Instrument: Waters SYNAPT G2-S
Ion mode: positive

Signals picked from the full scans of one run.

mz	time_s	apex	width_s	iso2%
114.964	525	2.6e2	55	-
269.101	525	2.0e2	9	-
99.962	525	2.0e2	29	-
218.925	525	1.3e2	16	-
329.160	527	4.1e2	11	-
118.020	527	3.5e2	22	-
91.047	527	2.6e2	34	-
161.007	527	2.1e2	15	-
111.038	528	3.2e2	11	-
230.885	528	1.6e2	20	-
269.135	528	1.6e2	14	-
307.862	528	1.3e2	16	-
127.025	532	3.7e2	33	-
125.979	532	3.7e2	26	-
87.997	532	2.5e2	19	-
139.032	532	2.2e2	18	-
255.155	532	2.1e2	23	-
268.020	532	1.5e2	24	-
117.953	532	1.4e2	24	-
183.108	533	3.3e2	16	-
179.065	533	2.7e2	17	-
176.925	533	2.6e2	17	-
157.997	533	2.0e2	24	-
137.090	533	2.0e2	7	-
366.145	533	1.7e2	13	-
101.933	533	1.7e2	12	-
235.043	535	3.9e2	62	-
219.050	535	2.6e2	26	-
201.109	535	2.0e2	17	-
158.955	535	1.6e2	21	-
165.985	535	1.5e2	19	-
122.957	536	2.0e2	25	-
357.170	536	1.9e2	16	-
217.953	537	3.5e2	17	-
175.069	537	2.8e2	9	-
367.176	537	2.5e2	6	-
185.111	537	2.4e2	14	-
331.212	537	2.4e2	17	-
179.059	537	2.1e2	14	-
293.110	537	1.6e2	18	-
161.072	538	3.7e2	29	-
213.144	538	2.8e2	5	-
268.909	538	2.4e2	33	-
133.094	538	2.1e2	26	-
145.029	538	1.7e2	14	-
282.034	538	1.7e2	19	-
251.122	538	1.6e2	13	-
236.045	538	1.4e2	18	-
117.063	538	9.6e1	12	-
179.084	540	3.1e2	18	-
135.111	540	2.0e2	22	-
106.001	540	1.5e2	9	-
138.983	541	2.9e2	22	-
97.955	541	2.1e2	38	-
101.053	541	2.1e2	6	-
181.928	542	2.4e2	9	-
131.079	542	1.9e2	21	-
181.103	542	1.9e2	7	-
111.962	542	1.7e2	45	-
214.913	544	3.6e2	11	-
208.166	544	3.5e2	9	-
197.124	544	2.6e2	13	-
227.124	544	2.3e2	8	-
105.947	544	2.1e2	15	-
127.972	544	2.0e2	43	-
118.079	544	1.6e2	17	-
429.248	545	2.8e2	5	-
161.092	545	2.4e2	15	-
471.230	545	2.1e2	7	-
191.099	545	2.1e2	14	-
102.947	545	1.8e2	22	-
187.121	545	1.7e2	16	-
100.503	545	1.3e2	11	-
281.097	545	1.2e2	13	-
137.958	546	3.6e2	35	-
131.944	546	2.1e2	24	-
204.133	546	1.8e2	7	-
98.978	546	1.4e2	10	-
329.196	547	3.5e2	7	-
124.080	548	3.4e2	19	-
92.959	548	2.8e2	10	-
145.095	548	1.7e2	8	-
249.144	548	1.4e2	10	-
308.207	549	4.3e2	8	-
102.006	549	3.9e2	8	-
174.143	549	2.8e2	12	-
144.132	549	2.5e2	7	-
125.090	549	2.4e2	19	-
158.091	549	1.4e2	11	-
471.224	549	1.4e2	9	-
109.095	550	3.2e2	5	-
291.156	550	2.8e2	16	-
135.074	550	2.3e2	21	-
199.176	550	2.2e2	9	-
194.111	550	2.1e2	9	-
208.939	550	2.0e2	15	-
135.985	550	1.6e2	9	-
191.102	550	1.4e2	7	-
221.114	550	1.1e2	5	-
284.237	551	2.7e2	20	-
